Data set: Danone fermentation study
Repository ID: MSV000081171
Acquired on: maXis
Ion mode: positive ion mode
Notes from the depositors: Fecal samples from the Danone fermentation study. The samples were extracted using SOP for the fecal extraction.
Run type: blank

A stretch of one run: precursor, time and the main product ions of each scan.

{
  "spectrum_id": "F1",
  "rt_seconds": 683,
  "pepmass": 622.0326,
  "Mz": [622.029,311.945,351.960,105.031,271.941,149.056,497.016,337.101,426.196,579.757,332.975,166.008,391.965,393.956,552.379,601.565,164.958,287.947,455.990,487.723,575.012,294.769,477.958,478.011,501.672,577.210,290.927,377.738,438.880,475.992,512.315,289.948,329.964,424.206,456.987,580.721],
  "h": [999,109,67,65,65,63,59,54,54,54,52,50,50,50,50,50,48,46,46,46,46,44,44,44,44,44,42,42,42,42,42,40,40,40,40,40]
}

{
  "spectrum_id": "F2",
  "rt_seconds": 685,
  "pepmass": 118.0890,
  "Mz": [85.948,76.931,94.940,104.015],
  "h": [999,837,729,702]
}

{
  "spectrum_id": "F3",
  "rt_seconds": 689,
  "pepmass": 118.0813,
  "Mz": [104.939,94.942,99.046],
  "h": [999,807,769]
}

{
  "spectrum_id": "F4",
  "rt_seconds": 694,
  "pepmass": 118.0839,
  "Mz": [118.086,103.015,94.944,96.005,90.943,107.947,74.952],
  "h": [999,98,85,55,43,39,34]
}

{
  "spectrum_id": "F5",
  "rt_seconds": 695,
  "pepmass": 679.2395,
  "Mz": [365.136,366.143,337.105,650.394,423.776,634.723,404.964,562.682,474.993,650.063,302.948,442.677,595.305,482.773,642.838,105.031,358.824,365.061,386.793,495.941,521.026,337.069,338.094,585.682],
  "h": [999,267,117,76,53,53,51,51,49,49,45,45,43,41,39,37,37,37,37,37,37,35,35,35]
}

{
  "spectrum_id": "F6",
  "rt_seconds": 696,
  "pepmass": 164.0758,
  "Mz": [105.033,164.079,106.035,140.980,127.039,84.959,139.979,120.978,135.940,142.971],
  "h": [999,236,161,131,109,105,105,87,74,74]
}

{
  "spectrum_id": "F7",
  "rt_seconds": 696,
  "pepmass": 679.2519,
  "Mz": [365.136,337.101,366.139,338.108,449.440,584.142,90.050,646.063,608.339,365.089,375.149,573.720,565.199,633.747,640.659,474.766,637.848,538.691,565.843,599.661,520.874,558.641,575.074,304.812,400.788,515.735,522.037,105.033,149.059],
  "h": [999,407,232,180,99,84,78,78,75,73,73,67,64,64,61,58,58,55,55,55,52,52,52,49,49,49,49,46,46]
}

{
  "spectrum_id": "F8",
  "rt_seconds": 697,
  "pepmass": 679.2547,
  "Mz": [365.135,337.104,366.136,105.031,611.007,366.171,594.696,637.041,366.101,550.751,327.958,369.869,602.685,422.826,447.726,614.913,364.011,483.779,609.747,654.691,365.094,486.745,138.060,339.111,502.808,611.652,657.668,366.415,438.778,515.737,624.722],
  "h": [999,446,360,110,66,64,57,50,48,48,44,44,44,42,42,42,40,37,37,37,35,35,33,33,33,33,33,31,31,29,29]
}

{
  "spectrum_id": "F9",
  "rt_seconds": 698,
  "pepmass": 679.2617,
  "Mz": [365.134,337.103,366.140,338.101,105.030,586.885,435.837,550.921,661.750,636.821,481.786,622.648,324.850,451.048,174.883,586.362,169.050,492.258,496.501,499.748,549.906,609.124,384.764,621.820,595.668,603.692,630.706,632.191,367.140,495.926,553.781,555.757],
  "h": [999,656,244,96,91,59,57,57,52,50,48,46,44,44,43,41,39,39,39,39,39,39,34,34,32,32,32,32,30,30,28,28]
}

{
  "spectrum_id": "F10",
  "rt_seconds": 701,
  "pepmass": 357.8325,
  "Mz": [163.074,310.123,249.870,216.902,83.107,330.858,145.094,312.888,327.336,332.904,340.382,150.065,105.031,283.903,356.267,300.868,314.874,191.836,292.841,352.823,357.832,309.876,310.239],
  "h": [999,205,158,139,126,104,98,82,82,82,76,72,69,69,69,63,60,57,57,57,57,54,50]
}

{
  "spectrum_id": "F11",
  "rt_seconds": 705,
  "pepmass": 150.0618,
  "Mz": [105.033,150.064,106.033,132.002,132.021,131.970,113.960,146.032,107.080,105.006,95.047,99.950,127.974,126.977],
  "h": [999,863,111,106,100,89,84,81,70,68,65,65,60,54]
}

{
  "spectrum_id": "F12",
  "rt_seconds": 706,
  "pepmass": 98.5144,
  "Mz": [87.003,90.951,96.010],
  "h": [999,523,457]
}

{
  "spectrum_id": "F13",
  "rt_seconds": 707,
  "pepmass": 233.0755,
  "Mz": [233.078,209.058,105.033,215.022,170.922,217.951,211.938,183.030,217.105,143.079,172.960,204.945,212.981,196.013,213.954,95.084,160.910,181.919,188.911,193.934,182.992],
  "h": [999,206,127,127,104,95,77,56,56,50,50,50,50,47,47,43,43,41,41,41,38]
}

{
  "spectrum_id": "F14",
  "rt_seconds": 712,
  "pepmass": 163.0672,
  "Mz": [105.031,143.956,148.055,118.023,136.035,98.962,145.079,118.917],
  "h": [999,151,101,98,95,80,74,59]
}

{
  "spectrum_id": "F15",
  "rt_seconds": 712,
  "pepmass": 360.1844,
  "Mz": [163.075,105.031,314.875,164.086,337.915,267.881,99.119,337.884,253.078,275.157,309.001,315.057,258.891,262.880,278.849,288.828,355.392,357.832,219.139,266.154],
  "h": [999,156,106,97,58,55,51,50,48,46,38,38,36,34,34,32,32,31,29,29]
}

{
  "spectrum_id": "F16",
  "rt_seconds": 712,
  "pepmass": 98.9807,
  "Mz": [98.983,96.008,87.003,95.969,88.002,77.997,90.945],
  "h": [999,122,111,28,24,17,16]
}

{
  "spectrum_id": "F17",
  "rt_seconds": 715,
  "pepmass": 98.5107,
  "Mz": [87.000,96.008,97.002,86.005,90.946,84.945],
  "h": [999,786,361,298,213,202]
}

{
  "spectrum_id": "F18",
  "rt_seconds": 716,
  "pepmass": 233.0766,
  "Mz": [233.077,105.033,211.938,209.065,215.021,160.990,219.927,218.068,210.060,95.044,201.923,154.945,210.916,172.946,221.161,170.912,202.904,215.124,227.964,178.997,182.915,225.103,114.088,155.974,197.012,227.247,217.021],
  "h": [999,176,135,120,70,61,60,59,48,45,45,40,34,33,31,30,30,30,30,29,29,27,26,26,25,25,23]
}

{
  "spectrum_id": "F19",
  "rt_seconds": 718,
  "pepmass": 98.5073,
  "Mz": [96.008,87.003,74.951],
  "h": [999,440,127]
}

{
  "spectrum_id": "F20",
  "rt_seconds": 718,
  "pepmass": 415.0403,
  "Mz": [149.058,415.046,283.024,212.982,343.022,413.078,248.982,293.868,369.885,243.002,413.035,231.995,128.060,392.217,266.018,350.880,270.927,238.992,413.306,344.845,208.855,220.023,267.000,324.855,180.008,351.924,336.933,262.964,357.861,366.820],
  "h": [999,221,207,204,156,135,128,124,114,104,97,93,90,90,86,86,83,80,80,76,66,66,66,66,62,62,59,55,55,55]
}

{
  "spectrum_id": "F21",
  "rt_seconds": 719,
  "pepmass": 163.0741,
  "Mz": [163.076,105.031,106.037,77.034,118.974,95.046,119.979,84.957],
  "h": [999,375,72,57,49,43,39,33]
}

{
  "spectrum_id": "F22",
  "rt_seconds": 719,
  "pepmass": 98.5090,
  "Mz": [96.008,87.003],
  "h": [999,816]
}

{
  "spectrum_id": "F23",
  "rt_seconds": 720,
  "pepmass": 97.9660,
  "Mz": [96.009,87.002,77.998,87.504],
  "h": [999,618,208,201]
}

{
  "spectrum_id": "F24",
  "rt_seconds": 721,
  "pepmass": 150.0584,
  "Mz": [105.032,150.062,106.035,131.006,86.992,104.997,128.011,132.005,140.948],
  "h": [999,943,272,134,104,104,91,78,74]
}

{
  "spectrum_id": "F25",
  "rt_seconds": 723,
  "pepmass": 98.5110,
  "Mz": [87.004,96.010,97.008,95.009,90.946],
  "h": [999,781,287,217,182]
}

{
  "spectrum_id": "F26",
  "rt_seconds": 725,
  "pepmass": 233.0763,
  "Mz": [233.079,105.033,218.074,193.931,86.095,197.008,211.935,106.032,160.988,167.090,213.102,196.974,188.927,179.003,229.924,163.074],
  "h": [999,644,319,246,126,103,90,83,83,80,80,76,73,63,63,53]
}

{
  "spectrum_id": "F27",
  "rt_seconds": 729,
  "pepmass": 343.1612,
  "Mz": [163.075,105.032,164.078,149.058,163.052,150.062,163.000,267.009,244.957,292.101,106.036,215.024,220.919,311.900,168.993,322.924,150.989,207.084,278.861,189.850],
  "h": [999,257,117,58,53,47,37,31,26,25,24,23,23,23,22,21,17,17,17,16]
}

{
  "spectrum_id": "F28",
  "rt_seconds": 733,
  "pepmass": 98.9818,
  "Mz": [98.983,87.003,96.007,88.008,77.998],
  "h": [999,273,217,129,82]
}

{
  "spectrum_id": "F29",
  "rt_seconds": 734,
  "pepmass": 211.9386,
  "Mz": [149.058,211.935,105.033,143.997,193.929,162.006,150.066,170.912,149.029,191.954,97.028,141.999],
  "h": [999,163,158,156,126,117,115,87,71,64,55,39]
}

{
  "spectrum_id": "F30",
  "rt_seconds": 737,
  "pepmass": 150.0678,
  "Mz": [105.033,77.037,104.011,131.990,133.081,106.038,95.045,111.947,90.900,99.002,139.027],
  "h": [999,134,102,87,76,73,58,58,55,50,50]
}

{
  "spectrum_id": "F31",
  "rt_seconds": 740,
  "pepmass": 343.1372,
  "Mz": [163.075,105.033,164.078,149.058,106.040,270.943,281.874,315.857,285.278,287.871,165.070,306.044,307.880,155.016,223.132,293.870,277.852,329.378,209.927,320.870,329.338,331.216,289.835,268.065,334.358,341.274,206.976],
  "h": [999,189,127,44,43,22,22,21,20,20,17,17,16,16,15,15,14,14,13,13,12,12,11,11,11,11,10]
}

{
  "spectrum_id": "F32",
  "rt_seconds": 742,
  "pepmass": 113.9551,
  "Mz": [90.947,108.956,100.944,74.938,109.945,111.013,92.951],
  "h": [999,364,194,83,78,78,56]
}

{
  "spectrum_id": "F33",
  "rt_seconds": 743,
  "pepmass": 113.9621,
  "Mz": [113.962,90.945,108.957,100.944,90.001,100.030,110.961],
  "h": [999,400,160,107,46,40,31]
}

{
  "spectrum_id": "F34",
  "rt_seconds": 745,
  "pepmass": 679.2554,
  "Mz": [365.134,337.104,366.141,367.156,163.075,339.108,329.034,338.110,204.880,367.195,620.144,608.889,243.103,134.062,443.224,548.767,360.663,406.020,523.173,611.815,416.053,445.124,446.891,501.761,422.870,612.703,366.070,394.854,452.713,528.839,296.912,528.771,666.137,362.975,366.005,392.371],
  "h": [999,524,273,80,73,66,60,55,54,54,52,43,41,38,38,36,35,35,35,35,32,32,32,32,30,30,28,28,28,28,27,27,27,25,25,25]
}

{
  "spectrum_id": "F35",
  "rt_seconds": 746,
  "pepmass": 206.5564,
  "Mz": [105.032,195.045,165.907,183.922,165.089,189.169,165.113,195.092,185.030,165.064,197.007],
  "h": [999,150,96,90,86,83,77,70,64,61,54]
}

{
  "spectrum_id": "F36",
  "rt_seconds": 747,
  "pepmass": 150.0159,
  "Mz": [105.032,127.016,135.050,131.932,150.012,128.973,95.084,121.928,106.032,126.972,146.031],
  "h": [999,76,76,72,72,67,55,55,53,53,43]
}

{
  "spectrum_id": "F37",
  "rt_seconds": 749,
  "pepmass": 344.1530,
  "Mz": [163.074,105.033,164.075,106.036,319.374,209.153,342.081,287.866,318.359,306.887,295.342,179.981,200.950,284.029,149.056,150.064,265.014,305.153,162.921,242.926,295.856,264.091,319.174,342.045,288.161,123.039,327.964,283.029,332.909,167.211,170.003,237.031,309.842],
  "h": [999,262,189,77,36,29,29,28,28,27,25,24,23,23,23,23,22,22,20,20,19,18,18,18,17,16,16,16,15,14,14,14,14]
}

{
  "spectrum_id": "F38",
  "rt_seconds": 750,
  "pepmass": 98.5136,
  "Mz": [87.004,96.006,86.987],
  "h": [999,486,338]
}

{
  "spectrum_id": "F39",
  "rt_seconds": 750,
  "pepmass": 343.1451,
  "Mz": [163.074,105.032,164.077,283.031,195.979,320.877,318.172,91.057,298.885,162.836,111.078,283.070,305.359,301.932,326.874,328.203,269.011,237.058,257.010,306.230,329.047,106.035,226.944,244.946,287.858,339.364,77.038,212.976,238.994,318.899,165.084,219.070,266.992,292.086,245.878,156.891],
  "h": [999,321,187,42,38,34,29,27,27,26,23,23,23,22,22,22,21,20,20,20,20,19,19,18,18,18,17,17,17,17,16,16,16,16,16,15]
}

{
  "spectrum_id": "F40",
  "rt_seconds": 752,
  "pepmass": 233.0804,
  "Mz": [233.078,105.031,160.991,209.947,165.964,170.917,215.017,193.932,218.069,226.885,228.951,211.929,128.973,191.934,196.962,206.911,222.140,149.951,189.095,229.920],
  "h": [999,113,92,68,54,54,48,46,40,36,36,35,33,32,32,29,27,25,25,25]
}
